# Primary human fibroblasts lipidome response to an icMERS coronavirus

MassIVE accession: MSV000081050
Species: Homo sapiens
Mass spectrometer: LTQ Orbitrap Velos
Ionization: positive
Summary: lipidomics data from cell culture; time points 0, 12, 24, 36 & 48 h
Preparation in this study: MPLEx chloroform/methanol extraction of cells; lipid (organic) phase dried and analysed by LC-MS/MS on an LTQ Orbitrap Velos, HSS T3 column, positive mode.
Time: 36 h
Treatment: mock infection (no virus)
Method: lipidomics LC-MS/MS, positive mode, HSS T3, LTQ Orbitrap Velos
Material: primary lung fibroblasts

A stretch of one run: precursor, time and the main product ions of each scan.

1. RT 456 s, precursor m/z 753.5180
377.2633 ; intensité 100
376.2601 ; intensité 68
378.2658 ; intensité 65

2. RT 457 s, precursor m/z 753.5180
377.2868 ; intensité 100
378.2701 ; intensité 61
376.2856 ; intensité 59

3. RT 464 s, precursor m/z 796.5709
399.2992 ; intensité 100
421.4066 ; intensité 58
778.5941 ; intensité 42
398.3062 ; intensité 38
664.0300 ; intensité 29
736.4572 ; intensité 24
739.3182 ; intensité 21
721.2348 ; intensité 21
324.3375 ; intensité 20
600.4325 ; intensité 19
459.5034 ; intensité 19
508.2148 ; intensité 17
772.3689 ; intensité 16
556.4480 ; intensité 16

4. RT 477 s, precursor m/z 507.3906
376.2831 ; intensité 100
131.9886 ; intensité 96
489.4187 ; intensité 26
447.1920 ; intensité 9
462.3974 ; intensité 7
377.3121 ; intensité 6
475.1750 ; intensité 5
456.3967 ; intensité 5

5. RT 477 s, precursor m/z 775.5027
399.2456 ; intensité 100
398.2420 ; intensité 59
400.2484 ; intensité 57

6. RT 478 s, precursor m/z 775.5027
399.2835 ; intensité 100
400.2856 ; intensité 59
398.3050 ; intensité 56

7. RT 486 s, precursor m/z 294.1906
209.0856 ; intensité 100
210.0612 ; intensité 98
275.2141 ; intensité 34
276.1544 ; intensité 25
211.1316 ; intensité 16
277.2356 ; intensité 10
219.1105 ; intensité 7

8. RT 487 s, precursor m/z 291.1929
209.1481 ; intensité 100
273.2490 ; intensité 95
274.2936 ; intensité 57
148.9654 ; intensité 45
263.2427 ; intensité 30
189.1140 ; intensité 24
231.1541 ; intensité 22
255.2557 ; intensité 20
249.1973 ; intensité 18
235.2313 ; intensité 16
218.1909 ; intensité 15
247.1249 ; intensité 13
141.0522 ; intensité 11
217.1474 ; intensité 10

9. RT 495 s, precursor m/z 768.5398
751.6194 ; intensité 100
393.4766 ; intensité 91
733.1338 ; intensité 87
376.3771 ; intensité 71
627.7084 ; intensité 56
708.5881 ; intensité 55
535.5432 ; intensité 49
671.4359 ; intensité 49
724.5338 ; intensité 47
465.7635 ; intensité 40
715.4609 ; intensité 37
366.3369 ; intensité 34
392.3613 ; intensité 30
709.6061 ; intensité 30

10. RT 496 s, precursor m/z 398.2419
380.2640 ; intensité 100
381.2264 ; intensité 24
335.2529 ; intensité 15
338.3475 ; intensité 12
353.3540 ; intensité 10
326.2811 ; intensité 8
151.0032 ; intensité 5
339.1079 ; intensité 4

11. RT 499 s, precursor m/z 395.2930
378.2662 ; intensité 100
350.2098 ; intensité 8
266.1538 ; intensité 7
225.1106 ; intensité 7
377.2648 ; intensité 6
128.9534 ; intensité 5
332.1946 ; intensité 5

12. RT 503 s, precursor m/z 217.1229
189.1084 ; intensité 100
173.1009 ; intensité 68
199.1404 ; intensité 65
175.1057 ; intensité 52
157.0551 ; intensité 30
149.0353 ; intensité 29
155.0916 ; intensité 27
94.9802 ; intensité 14
123.0182 ; intensité 12
135.1288 ; intensité 7
133.0675 ; intensité 6
180.9845 ; intensité 5
158.0958 ; intensité 5
161.2110 ; intensité 5

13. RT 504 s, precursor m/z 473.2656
456.1703 ; intensité 100
413.2722 ; intensité 68
455.2689 ; intensité 63
415.2961 ; intensité 60
372.2875 ; intensité 52
417.3109 ; intensité 36
437.3267 ; intensité 35
374.2602 ; intensité 26
428.3994 ; intensité 24
359.1588 ; intensité 22
371.3237 ; intensité 21
385.2909 ; intensité 21
373.2760 ; intensité 19
454.4037 ; intensité 18

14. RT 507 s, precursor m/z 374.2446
374.2438 ; intensité 100
355.2483 ; intensité 1
290.1864 ; intensité 1
318.1810 ; intensité 1

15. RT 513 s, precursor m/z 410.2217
392.2444 ; intensité 100
393.3223 ; intensité 65
327.1766 ; intensité 61
336.1293 ; intensité 56
309.2004 ; intensité 48
391.4070 ; intensité 31
326.1436 ; intensité 18
375.3546 ; intensité 17
365.2473 ; intensité 15
307.1288 ; intensité 11
123.0390 ; intensité 11
265.0976 ; intensité 10
378.2267 ; intensité 10
350.2753 ; intensité 8

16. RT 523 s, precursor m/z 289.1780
271.1377 ; intensité 100
106.0061 ; intensité 41
261.1909 ; intensité 21
244.9953 ; intensité 20
272.2114 ; intensité 15
227.2740 ; intensité 14
149.0587 ; intensité 13
229.1418 ; intensité 11
233.0946 ; intensité 10
189.0841 ; intensité 10
150.9809 ; intensité 9
201.1269 ; intensité 8
171.0402 ; intensité 7
228.2146 ; intensité 7

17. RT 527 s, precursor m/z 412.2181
395.3265 ; intensité 100
394.2933 ; intensité 70
351.2484 ; intensité 36
367.3550 ; intensité 30
403.8331 ; intensité 26
328.2471 ; intensité 19
329.2568 ; intensité 18
327.2105 ; intensité 17
352.2309 ; intensité 15
338.3680 ; intensité 14
393.2936 ; intensité 14
349.3866 ; intensité 13
377.3740 ; intensité 10
228.1307 ; intensité 10

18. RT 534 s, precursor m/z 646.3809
601.4163 ; intensité 100
529.3149 ; intensité 23
401.3108 ; intensité 14
201.0484 ; intensité 6

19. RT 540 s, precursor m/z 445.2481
429.1752 ; intensité 100
427.3535 ; intensité 20
436.7281 ; intensité 11
385.2194 ; intensité 11
409.3388 ; intensité 7
387.3876 ; intensité 6
295.2792 ; intensité 4

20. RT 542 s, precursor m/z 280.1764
145.0053 ; intensité 100
263.2281 ; intensité 59
88.9783 ; intensité 38
262.1748 ; intensité 36
150.9637 ; intensité 25
207.0983 ; intensité 23
232.1934 ; intensité 11
206.0286 ; intensité 11

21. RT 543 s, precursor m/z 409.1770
392.2248 ; intensité 100
391.2827 ; intensité 66
394.2947 ; intensité 22
390.3384 ; intensité 19
327.1469 ; intensité 16
364.2651 ; intensité 13
336.2965 ; intensité 11
349.0741 ; intensité 11
308.2651 ; intensité 11
374.2120 ; intensité 10
351.2752 ; intensité 7
307.2446 ; intensité 6
205.1141 ; intensité 6
363.3297 ; intensité 6

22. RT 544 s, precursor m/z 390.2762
372.2923 ; intensité 100
307.2714 ; intensité 71
334.2310 ; intensité 39
316.3374 ; intensité 34
293.2770 ; intensité 34
373.3887 ; intensité 33
345.2845 ; intensité 23
306.1099 ; intensité 16
302.3486 ; intensité 14
220.2357 ; intensité 9
333.2131 ; intensité 9
332.2879 ; intensité 8
360.1952 ; intensité 8
271.2828 ; intensité 7

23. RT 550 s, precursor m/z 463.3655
376.3164 ; intensité 100
446.2511 ; intensité 67
407.2428 ; intensité 50
445.3712 ; intensité 34
403.2125 ; intensité 21
454.4992 ; intensité 8
389.3603 ; intensité 7
405.1411 ; intensité 6
426.3366 ; intensité 6
378.2343 ; intensité 6
406.5011 ; intensité 5
431.3922 ; intensité 5
427.3738 ; intensité 5
148.9403 ; intensité 5

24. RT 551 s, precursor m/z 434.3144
210.1856 ; intensité 100
416.2911 ; intensité 72
227.2127 ; intensité 65
350.2431 ; intensité 52
434.3168 ; intensité 38
376.2594 ; intensité 34
98.9843 ; intensité 18
333.1330 ; intensité 11
267.0754 ; intensité 7
272.1535 ; intensité 6
417.3383 ; intensité 6
91.0913 ; intensité 6
229.8555 ; intensité 6

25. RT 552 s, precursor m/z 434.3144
416.3082 ; intensité 100
225.2337 ; intensité 68
417.2542 ; intensité 38
210.2114 ; intensité 28
376.4384 ; intensité 25
389.2677 ; intensité 23
399.2687 ; intensité 8
304.2585 ; intensité 7
279.2091 ; intensité 6
375.1851 ; intensité 6
425.9901 ; intensité 6
388.2368 ; intensité 6
227.2259 ; intensité 6
371.3308 ; intensité 5

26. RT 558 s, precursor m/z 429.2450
412.2184 ; intensité 100
98.9842 ; intensité 32
341.0187 ; intensité 22
359.0299 ; intensité 19
208.9547 ; intensité 16
370.9629 ; intensité 9
149.0455 ; intensité 9
371.9592 ; intensité 7
193.0521 ; intensité 5

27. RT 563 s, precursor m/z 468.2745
451.3800 ; intensité 100
450.3740 ; intensité 46
410.4494 ; intensité 38
409.2571 ; intensité 28
459.8424 ; intensité 25
452.0625 ; intensité 17
423.3338 ; intensité 16
422.4328 ; intensité 13
433.3328 ; intensité 12
405.3210 ; intensité 11
386.3238 ; intensité 9
384.3223 ; intensité 8
347.3697 ; intensité 8
227.1797 ; intensité 8

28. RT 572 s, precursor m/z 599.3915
298.2014 ; intensité 100
499.3687 ; intensité 58
184.1134 ; intensité 45
216.1533 ; intensité 36
385.3310 ; intensité 23
302.1975 ; intensité 19
467.3979 ; intensité 17
459.3857 ; intensité 7
554.5175 ; intensité 4
500.3975 ; intensité 4

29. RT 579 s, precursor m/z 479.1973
423.2037 ; intensité 100
392.3336 ; intensité 39
434.3009 ; intensité 19
447.3524 ; intensité 17
424.1931 ; intensité 11
402.2668 ; intensité 10
461.4278 ; intensité 9
419.3904 ; intensité 6
193.0646 ; intensité 4

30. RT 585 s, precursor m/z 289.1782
271.1488 ; intensité 100
106.0041 ; intensité 38
149.0516 ; intensité 20
261.1946 ; intensité 17
243.2774 ; intensité 16
203.2545 ; intensité 14
219.1119 ; intensité 11
167.1098 ; intensité 10
201.0933 ; intensité 9
229.0522 ; intensité 8
228.2328 ; intensité 8
233.1557 ; intensité 8
272.2039 ; intensité 7
151.0946 ; intensité 7

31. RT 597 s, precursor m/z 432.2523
331.1314 ; intensité 100
98.9843 ; intensité 73
105.0698 ; intensité 20
387.1964 ; intensité 19
128.9549 ; intensité 9
133.0855 ; intensité 9
175.0153 ; intensité 8
102.1273 ; intensité 8
231.0769 ; intensité 6
201.8217 ; intensité 5
235.0022 ; intensité 5
140.1537 ; intensité 5
300.9227 ; intensité 5
369.0843 ; intensité 5

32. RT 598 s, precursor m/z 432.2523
387.2393 ; intensité 100
415.2960 ; intensité 43
320.8306 ; intensité 16
414.3504 ; intensité 14
323.0470 ; intensité 10
369.2901 ; intensité 6
321.9912 ; intensité 5
347.1875 ; intensité 5
374.4320 ; intensité 4

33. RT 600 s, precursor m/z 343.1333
223.0521 ; intensité 100
104.9445 ; intensité 42
221.0511 ; intensité 35
240.2594 ; intensité 13
325.2916 ; intensité 10
283.1871 ; intensité 7
243.1028 ; intensité 4

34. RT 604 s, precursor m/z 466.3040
291.1950 ; intensité 100
337.1881 ; intensité 67
375.2525 ; intensité 48
319.1772 ; intensité 27
235.1198 ; intensité 16
320.1854 ; intensité 10
236.1275 ; intensité 7
421.2450 ; intensité 6

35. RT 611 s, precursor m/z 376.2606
358.3215 ; intensité 100
293.2382 ; intensité 64
302.1940 ; intensité 60
359.2469 ; intensité 51
209.1040 ; intensité 26
275.1490 ; intensité 22
292.1006 ; intensité 16
313.3254 ; intensité 16
331.2917 ; intensité 15
294.2307 ; intensité 15
271.2599 ; intensité 12
320.1713 ; intensité 11
367.8731 ; intensité 10
317.3647 ; intensité 10

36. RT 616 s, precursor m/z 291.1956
273.2697 ; intensité 100
151.0028 ; intensité 19
169.1153 ; intensité 15
235.1127 ; intensité 14
207.2030 ; intensité 10
263.2095 ; intensité 8
233.2016 ; intensité 8
255.2259 ; intensité 8
165.0837 ; intensité 7
175.0877 ; intensité 6
163.1433 ; intensité 6
247.2227 ; intensité 6
149.0310 ; intensité 5
190.1156 ; intensité 5

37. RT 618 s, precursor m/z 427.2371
269.1803 ; intensité 100
409.2664 ; intensité 59
315.2959 ; intensité 31
287.2490 ; intensité 27
340.9752 ; intensité 19
410.2115 ; intensité 19
193.0505 ; intensité 14
367.1653 ; intensité 13
128.9986 ; intensité 12
140.0871 ; intensité 11
325.1875 ; intensité 10
395.2612 ; intensité 8
371.3573 ; intensité 8
203.1187 ; intensité 8

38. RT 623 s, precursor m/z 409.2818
391.3927 ; intensité 100
392.4316 ; intensité 47
349.2393 ; intensité 28
363.3671 ; intensité 16
373.3549 ; intensité 15
350.1667 ; intensité 10
321.2944 ; intensité 8
365.2784 ; intensité 8
335.3467 ; intensité 8
251.2019 ; intensité 8
351.2688 ; intensité 7
390.6775 ; intensité 7
364.3699 ; intensité 7
324.1398 ; intensité 7

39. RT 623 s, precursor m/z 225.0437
166.9577 ; intensité 100
105.0335 ; intensité 51
209.0290 ; intensité 19
207.1752 ; intensité 15
184.9683 ; intensité 8
179.1797 ; intensité 7
95.0859 ; intensité 5
207.1373 ; intensité 5
109.1012 ; intensité 5
211.0087 ; intensité 5
123.1165 ; intensité 5
197.0966 ; intensité 4
123.0807 ; intensité 4

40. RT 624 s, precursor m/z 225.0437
207.1555 ; intensité 100
189.1602 ; intensité 28
123.1181 ; intensité 18
151.1741 ; intensité 18
209.0396 ; intensité 16
165.0684 ; intensité 15
167.1205 ; intensité 11
169.1158 ; intensité 11
137.0546 ; intensité 11
104.9845 ; intensité 10
109.1444 ; intensité 9
179.1821 ; intensité 9
139.0029 ; intensité 6
97.0490 ; intensité 6

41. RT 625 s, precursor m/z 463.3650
454.9663 ; intensité 100
446.2235 ; intensité 29
376.3526 ; intensité 28
445.3180 ; intensité 17
418.4738 ; intensité 6
417.1721 ; intensité 6
361.3645 ; intensité 5
419.1916 ; intensité 5
422.2737 ; intensité 4
343.3167 ; intensité 4
405.1489 ; intensité 4
430.0952 ; intensité 4

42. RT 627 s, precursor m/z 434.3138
350.2188 ; intensité 100
416.3546 ; intensité 52
417.3248 ; intensité 42
376.3078 ; intensité 36
322.8867 ; intensité 17
102.0828 ; intensité 17
389.2476 ; intensité 16
390.6930 ; intensité 14
377.3624 ; intensité 14
320.9960 ; intensité 11
402.3643 ; intensité 11
346.2838 ; intensité 10
351.4156 ; intensité 9
371.1823 ; intensité 9

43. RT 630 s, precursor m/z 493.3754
392.3779 ; intensité 100
102.0417 ; intensité 59
448.3293 ; intensité 25
475.4203 ; intensité 24
476.3858 ; intensité 18
435.2218 ; intensité 13
394.3690 ; intensité 9
433.3148 ; intensité 8
393.2922 ; intensité 8
484.9149 ; intensité 6
405.3984 ; intensité 6
374.3342 ; intensité 5
457.3784 ; intensité 5
279.2200 ; intensité 4

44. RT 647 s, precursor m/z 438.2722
393.2582 ; intensité 100
309.2009 ; intensité 65
375.2478 ; intensité 51
308.1970 ; intensité 30
338.2319 ; intensité 11
291.1958 ; intensité 8
392.2542 ; intensité 8
374.2438 ; intensité 5
337.1841 ; intensité 4
210.1841 ; intensité 4

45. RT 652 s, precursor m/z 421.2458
319.2317 ; intensité 100
376.3441 ; intensité 65
337.1935 ; intensité 17
375.3167 ; intensité 7

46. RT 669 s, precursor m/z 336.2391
291.2455 ; intensité 100
318.3490 ; intensité 41
319.2557 ; intensité 21
229.2209 ; intensité 18
254.3130 ; intensité 14
276.2330 ; intensité 10
179.0845 ; intensité 9
294.2937 ; intensité 9
235.1578 ; intensité 8
304.2734 ; intensité 7
236.2446 ; intensité 6
258.2565 ; intensité 6
259.1224 ; intensité 6
245.0634 ; intensité 6

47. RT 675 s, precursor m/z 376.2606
358.3284 ; intensité 100
293.2150 ; intensité 75
359.2339 ; intensité 39
302.1293 ; intensité 32
313.2434 ; intensité 31
331.2598 ; intensité 29
209.0753 ; intensité 27
317.2460 ; intensité 26
292.1240 ; intensité 25
306.2197 ; intensité 17
294.2082 ; intensité 16
344.2501 ; intensité 15
205.0968 ; intensité 14
257.0778 ; intensité 13

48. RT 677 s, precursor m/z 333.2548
315.2708 ; intensité 100
287.2108 ; intensité 26
273.2803 ; intensité 20
202.1943 ; intensité 19
277.1972 ; intensité 18
217.1464 ; intensité 12
149.0098 ; intensité 11
219.2223 ; intensité 10
233.2084 ; intensité 10
179.1249 ; intensité 10
211.1399 ; intensité 9
305.3547 ; intensité 9
167.2129 ; intensité 9
241.1714 ; intensité 9

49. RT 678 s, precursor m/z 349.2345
331.3003 ; intensité 100
291.1821 ; intensité 17
191.1589 ; intensité 17
306.0663 ; intensité 16
265.1044 ; intensité 14
199.2232 ; intensité 13
307.1904 ; intensité 13
221.0230 ; intensité 11
339.9031 ; intensité 11
179.1538 ; intensité 11
321.2941 ; intensité 10
259.1154 ; intensité 10
207.1280 ; intensité 10
166.9966 ; intensité 9

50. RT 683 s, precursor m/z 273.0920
273.0918 ; intensité 100
149.0604 ; intensité 3
255.1752 ; intensité 2
135.0808 ; intensité 2
217.1223 ; intensité 2
215.1426 ; intensité 1
245.1926 ; intensité 1
245.1558 ; intensité 1
203.1057 ; intensité 1
123.1164 ; intensité 1
151.1116 ; intensité 1
175.1122 ; intensité 1
231.1405 ; intensité 1
187.1100 ; intensité 1

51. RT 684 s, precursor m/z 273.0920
255.1934 ; intensité 100
217.1710 ; intensité 55
231.2627 ; intensité 26
215.1678 ; intensité 24
241.1994 ; intensité 20
85.1095 ; intensité 10
199.0659 ; intensité 10
237.1131 ; intensité 9
245.2634 ; intensité 9
125.1114 ; intensité 9
189.1979 ; intensité 8
213.2184 ; intensité 8
135.0779 ; intensité 7
151.1124 ; intensité 7

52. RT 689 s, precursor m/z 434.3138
416.3432 ; intensité 100
417.3751 ; intensité 73
425.6793 ; intensité 54
376.3901 ; intensité 51
389.2668 ; intensité 42
374.2982 ; intensité 39
321.1868 ; intensité 36
403.2039 ; intensité 35
322.8516 ; intensité 35
335.3062 ; intensité 25
325.1168 ; intensité 17
285.1761 ; intensité 17
219.1965 ; intensité 15
123.0362 ; intensité 15

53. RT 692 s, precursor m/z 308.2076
207.1133 ; intensité 100
224.1398 ; intensité 70
266.9926 ; intensité 10
252.0501 ; intensité 8
290.1736 ; intensité 8
128.9536 ; intensité 7
295.1469 ; intensité 6
268.8995 ; intensité 6
145.9550 ; intensité 6

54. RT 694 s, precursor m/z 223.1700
205.0773 ; intensité 100
207.1258 ; intensité 91
167.1353 ; intensité 26
153.1270 ; intensité 24
165.2015 ; intensité 19
177.0449 ; intensité 16
209.1240 ; intensité 15
109.0733 ; intensité 12
137.1516 ; intensité 12
105.0334 ; intensité 10
139.1010 ; intensité 10
147.1843 ; intensité 9
187.1487 ; intensité 8
99.1233 ; intensité 8

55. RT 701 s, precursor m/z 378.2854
360.4248 ; intensité 100
361.4045 ; intensité 39
333.3072 ; intensité 19
298.2939 ; intensité 18
342.3284 ; intensité 11
149.0309 ; intensité 11
319.2214 ; intensité 10
369.4396 ; intensité 9
343.3925 ; intensité 8
287.2542 ; intensité 7
168.1016 ; intensité 7
346.2914 ; intensité 6
323.1472 ; intensité 6
289.3121 ; intensité 5

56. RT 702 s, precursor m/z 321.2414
321.2398 ; intensité 100
245.0974 ; intensité 22
219.0819 ; intensité 9
314.9601 ; intensité 7
131.0493 ; intensité 6
282.2446 ; intensité 6
102.8602 ; intensité 6
203.0447 ; intensité 5

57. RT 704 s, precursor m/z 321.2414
304.2010 ; intensité 100
305.2640 ; intensité 36
295.1325 ; intensité 27
277.2825 ; intensité 24
195.1620 ; intensité 23
263.1293 ; intensité 23
287.2406 ; intensité 22
286.1744 ; intensité 21
245.1051 ; intensité 20
261.9285 ; intensité 20
157.1921 ; intensité 15
290.2327 ; intensité 13
266.2428 ; intensité 13
303.2979 ; intensité 11

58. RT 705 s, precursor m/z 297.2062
279.2224 ; intensité 100
251.1993 ; intensité 17
233.2272 ; intensité 13
219.1317 ; intensité 12
237.2281 ; intensité 12
281.0663 ; intensité 11
261.2686 ; intensité 11
255.1935 ; intensité 9
205.1969 ; intensité 6
223.2342 ; intensité 6
280.2540 ; intensité 6
113.0609 ; intensité 4
195.1252 ; intensité 4
209.1391 ; intensité 4

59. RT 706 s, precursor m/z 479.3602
392.3236 ; intensité 100
461.3882 ; intensité 27
462.3833 ; intensité 19
419.4313 ; intensité 11
470.3738 ; intensité 11
471.4799 ; intensité 9
443.5058 ; intensité 6
395.2318 ; intensité 5
473.4326 ; intensité 5
405.4677 ; intensité 4

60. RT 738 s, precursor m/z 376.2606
358.2300 ; intensité 100
359.2393 ; intensité 96
306.1983 ; intensité 78
367.4542 ; intensité 53
293.2031 ; intensité 49
292.3099 ; intensité 43
331.2912 ; intensité 28
302.2019 ; intensité 18
294.0844 ; intensité 16
320.2359 ; intensité 16
316.1682 ; intensité 16
368.2151 ; intensité 14
298.2033 ; intensité 13
332.1665 ; intensité 11

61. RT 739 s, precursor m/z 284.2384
266.2678 ; intensité 100
267.2724 ; intensité 42
225.1960 ; intensité 14
239.1617 ; intensité 13
248.2822 ; intensité 11
243.0786 ; intensité 11
228.1934 ; intensité 9
225.8381 ; intensité 9
242.1761 ; intensité 8
252.2666 ; intensité 7
217.2737 ; intensité 6
246.0644 ; intensité 6
231.2444 ; intensité 4
216.2573 ; intensité 4

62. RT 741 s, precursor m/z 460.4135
348.3437 ; intensité 100
321.3933 ; intensité 42
349.3784 ; intensité 13
443.3837 ; intensité 10
404.4146 ; intensité 9
347.3249 ; intensité 7
140.0706 ; intensité 7

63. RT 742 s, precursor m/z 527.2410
509.1963 ; intensité 100
469.4729 ; intensité 88
510.3524 ; intensité 81
254.2584 ; intensité 66
482.3882 ; intensité 41
447.4678 ; intensité 36
435.3883 ; intensité 31
471.2673 ; intensité 30
437.4427 ; intensité 27
464.4720 ; intensité 26
425.4164 ; intensité 24
351.3224 ; intensité 23
320.0556 ; intensité 23
253.3158 ; intensité 22

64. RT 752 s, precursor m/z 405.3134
170.0555 ; intensité 100
169.0939 ; intensité 55
387.2993 ; intensité 39
187.0840 ; intensité 20
388.2270 ; intensité 17
292.3081 ; intensité 10
348.3707 ; intensité 7
331.2471 ; intensité 7
171.0304 ; intensité 7
396.8700 ; intensité 7
347.2275 ; intensité 6
247.2257 ; intensité 6
345.0804 ; intensité 6
155.0332 ; intensité 5

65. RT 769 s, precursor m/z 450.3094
392.3019 ; intensité 100
432.4152 ; intensité 31
394.2332 ; intensité 23
365.2710 ; intensité 16
393.1568 ; intensité 13
391.2201 ; intensité 13
433.2086 ; intensité 12
406.1814 ; intensité 9
395.1701 ; intensité 7
390.2564 ; intensité 7
415.3698 ; intensité 7
382.9788 ; intensité 7
387.3252 ; intensité 6
414.3578 ; intensité 5

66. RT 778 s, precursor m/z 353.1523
335.2225 ; intensité 100
295.2332 ; intensité 32
336.3664 ; intensité 28
123.0607 ; intensité 15
293.2003 ; intensité 14
279.2644 ; intensité 12
307.2427 ; intensité 11
325.1751 ; intensité 10
268.9989 ; intensité 9
280.7524 ; intensité 8
235.1899 ; intensité 8
318.2987 ; intensité 8
215.0330 ; intensité 7
209.1418 ; intensité 7

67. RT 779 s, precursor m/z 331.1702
295.2117 ; intensité 100
313.1357 ; intensité 74
271.1956 ; intensité 71
253.0364 ; intensité 20
275.0992 ; intensité 13
289.1306 ; intensité 9
211.1953 ; intensité 8
255.0261 ; intensité 8
149.0530 ; intensité 8
273.0755 ; intensité 7
117.0036 ; intensité 7
314.2029 ; intensité 7
203.2163 ; intensité 7
243.1727 ; intensité 6

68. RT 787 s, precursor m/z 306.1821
288.2982 ; intensité 100
222.1207 ; intensité 39
223.1580 ; intensité 37
260.2376 ; intensité 28
184.2253 ; intensité 26
289.3187 ; intensité 26
250.0969 ; intensité 24
228.9967 ; intensité 24
246.2839 ; intensité 19
183.2372 ; intensité 16
208.0971 ; intensité 16
99.0855 ; intensité 15
264.0941 ; intensité 15
193.0536 ; intensité 14

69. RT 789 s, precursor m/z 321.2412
203.0758 ; intensité 100
303.2151 ; intensité 100
119.0172 ; intensité 54
243.2431 ; intensité 49
139.0652 ; intensité 25
275.2499 ; intensité 23
263.2858 ; intensité 20
285.3151 ; intensité 14
225.1086 ; intensité 12
156.2013 ; intensité 11
105.1146 ; intensité 9
185.1268 ; intensité 8
261.1321 ; intensité 7
219.1730 ; intensité 7

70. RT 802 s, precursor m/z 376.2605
358.3074 ; intensité 100
293.2320 ; intensité 33
331.1749 ; intensité 31
359.2031 ; intensité 26
302.1677 ; intensité 21
316.8511 ; intensité 14
313.2890 ; intensité 14
341.1360 ; intensité 14
289.2922 ; intensité 12
264.9987 ; intensité 11
361.4097 ; intensité 10
330.2483 ; intensité 8
208.0464 ; intensité 8
149.0150 ; intensité 8

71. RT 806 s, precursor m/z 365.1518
347.2215 ; intensité 100
305.1189 ; intensité 40
307.3593 ; intensité 30
319.3902 ; intensité 24
329.2111 ; intensité 19
201.2088 ; intensité 11
333.3516 ; intensité 11
320.3449 ; intensité 11
291.2838 ; intensité 9
262.1905 ; intensité 8
348.2578 ; intensité 8
243.1091 ; intensité 8
235.2078 ; intensité 8
289.1503 ; intensité 6

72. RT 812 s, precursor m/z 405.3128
170.1029 ; intensité 100
169.1119 ; intensité 26
387.3501 ; intensité 15
155.1252 ; intensité 6

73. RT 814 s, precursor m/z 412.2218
356.1869 ; intensité 100
355.1695 ; intensité 37
369.3363 ; intensité 13
313.2156 ; intensité 9
357.2067 ; intensité 8
395.3478 ; intensité 7
394.3466 ; intensité 5

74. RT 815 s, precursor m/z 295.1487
277.2360 ; intensité 100
259.2328 ; intensité 17
235.1986 ; intensité 13
217.1070 ; intensité 9
278.1922 ; intensité 7
221.1907 ; intensité 6
237.1469 ; intensité 6
139.1280 ; intensité 5
149.1389 ; intensité 5
191.1212 ; intensité 5
239.2221 ; intensité 5
179.1614 ; intensité 4
151.0950 ; intensité 4

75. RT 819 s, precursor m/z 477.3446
102.1278 ; intensité 100
128.9538 ; intensité 65
115.1198 ; intensité 8
383.7961 ; intensité 7
197.9823 ; intensité 7
158.8062 ; intensité 7
412.2457 ; intensité 7
464.6544 ; intensité 7
257.7490 ; intensité 7
361.3828 ; intensité 6

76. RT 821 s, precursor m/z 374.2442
356.3369 ; intensité 100
357.2564 ; intensité 72
290.2047 ; intensité 33
311.3328 ; intensité 32
318.2777 ; intensité 27
329.2345 ; intensité 27
355.6620 ; intensité 21
317.2644 ; intensité 17
291.2341 ; intensité 16
205.0051 ; intensité 14
315.1905 ; intensité 14
165.1598 ; intensité 13
252.2037 ; intensité 13
295.2791 ; intensité 12

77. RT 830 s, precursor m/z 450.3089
392.2192 ; intensité 100
432.3538 ; intensité 23
433.4384 ; intensité 10
377.2419 ; intensité 7
391.2761 ; intensité 7
405.1852 ; intensité 6
406.2933 ; intensité 5
413.8796 ; intensité 5
440.8190 ; intensité 5
393.2295 ; intensité 4
394.3551 ; intensité 4
361.3050 ; intensité 4

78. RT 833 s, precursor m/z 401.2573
301.2086 ; intensité 100
300.2146 ; intensité 46
299.1807 ; intensité 22
201.0711 ; intensité 11
199.0818 ; intensité 9
200.0426 ; intensité 6

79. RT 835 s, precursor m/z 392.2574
308.1876 ; intensité 100
307.1852 ; intensité 63
374.2446 ; intensité 18
306.1813 ; intensité 16

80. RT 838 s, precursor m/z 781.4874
763.6815 ; intensité 100
390.3474 ; intensité 98
764.5947 ; intensité 48
755.3170 ; intensité 31
737.1724 ; intensité 27
696.4375 ; intensité 24
722.5256 ; intensité 18
697.4328 ; intensité 17
635.9446 ; intensité 16
495.4273 ; intensité 15
746.2938 ; intensité 14
621.6300 ; intensité 13
751.2017 ; intensité 13
613.6262 ; intensité 12

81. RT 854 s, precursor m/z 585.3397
371.2432 ; intensité 100
216.0673 ; intensité 77
568.5360 ; intensité 13
538.4703 ; intensité 12
298.1884 ; intensité 6
453.3663 ; intensité 5
159.0315 ; intensité 5
567.4072 ; intensité 4

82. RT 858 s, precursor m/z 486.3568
400.2603 ; intensité 100
469.3652 ; intensité 39
399.3325 ; intensité 32
470.3706 ; intensité 29
429.3012 ; intensité 12
427.3834 ; intensité 11
367.3084 ; intensité 10
481.8820 ; intensité 8
456.1844 ; intensité 8
443.2198 ; intensité 8
452.2263 ; intensité 7
371.2269 ; intensité 7
383.2667 ; intensité 7
478.4004 ; intensité 7

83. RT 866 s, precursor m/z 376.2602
358.4088 ; intensité 100
359.3247 ; intensité 19
293.3367 ; intensité 10
331.1638 ; intensité 9
302.1377 ; intensité 7
357.6646 ; intensité 5
319.3855 ; intensité 5
195.1329 ; intensité 4

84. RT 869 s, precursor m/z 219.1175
91.0037 ; intensité 100
141.0828 ; intensité 60
158.9869 ; intensité 14
178.0975 ; intensité 10
191.1739 ; intensité 9
204.1177 ; intensité 8
163.0858 ; intensité 6
135.1051 ; intensité 5
106.9834 ; intensité 5
149.1113 ; intensité 5
109.0677 ; intensité 4

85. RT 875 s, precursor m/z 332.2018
314.3721 ; intensité 100
315.2107 ; intensité 59
247.0542 ; intensité 17
219.1855 ; intensité 16
297.1864 ; intensité 14
273.3210 ; intensité 12
288.1523 ; intensité 9
254.1744 ; intensité 8
286.2180 ; intensité 8
85.1019 ; intensité 8
204.2537 ; intensité 8
151.1832 ; intensité 7
276.2182 ; intensité 7
142.1553 ; intensité 7

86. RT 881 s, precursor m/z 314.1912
255.8902 ; intensité 100
296.2950 ; intensité 95
105.0337 ; intensité 64
106.0370 ; intensité 33
91.0543 ; intensité 26
202.9219 ; intensité 24
210.0995 ; intensité 15
273.8989 ; intensité 14
128.9530 ; intensité 12
149.0604 ; intensité 11
194.1067 ; intensité 10
209.0974 ; intensité 10
126.8549 ; intensité 9
144.9870 ; intensité 9

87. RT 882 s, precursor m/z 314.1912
297.2379 ; intensité 100
296.2982 ; intensité 41
219.1974 ; intensité 22
165.1915 ; intensité 6
298.0979 ; intensité 5

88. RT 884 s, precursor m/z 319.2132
263.0970 ; intensité 100
197.1141 ; intensité 60
301.2338 ; intensité 51
207.0996 ; intensité 15
137.0985 ; intensité 9
151.1230 ; intensité 6
259.2676 ; intensité 5
149.0474 ; intensité 4
261.2960 ; intensité 4

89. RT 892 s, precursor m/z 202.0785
202.0782 ; intensité 100
142.1594 ; intensité 11
184.2065 ; intensité 1

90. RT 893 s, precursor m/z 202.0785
184.2177 ; intensité 100
142.1405 ; intensité 100
185.1717 ; intensité 30
160.9777 ; intensité 22
157.1674 ; intensité 10
198.2013 ; intensité 7
101.0230 ; intensité 5

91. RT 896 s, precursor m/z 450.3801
433.3886 ; intensité 100
289.1799 ; intensité 21
145.0127 ; intensité 13
432.5255 ; intensité 9
361.2811 ; intensité 5
217.0696 ; intensité 4
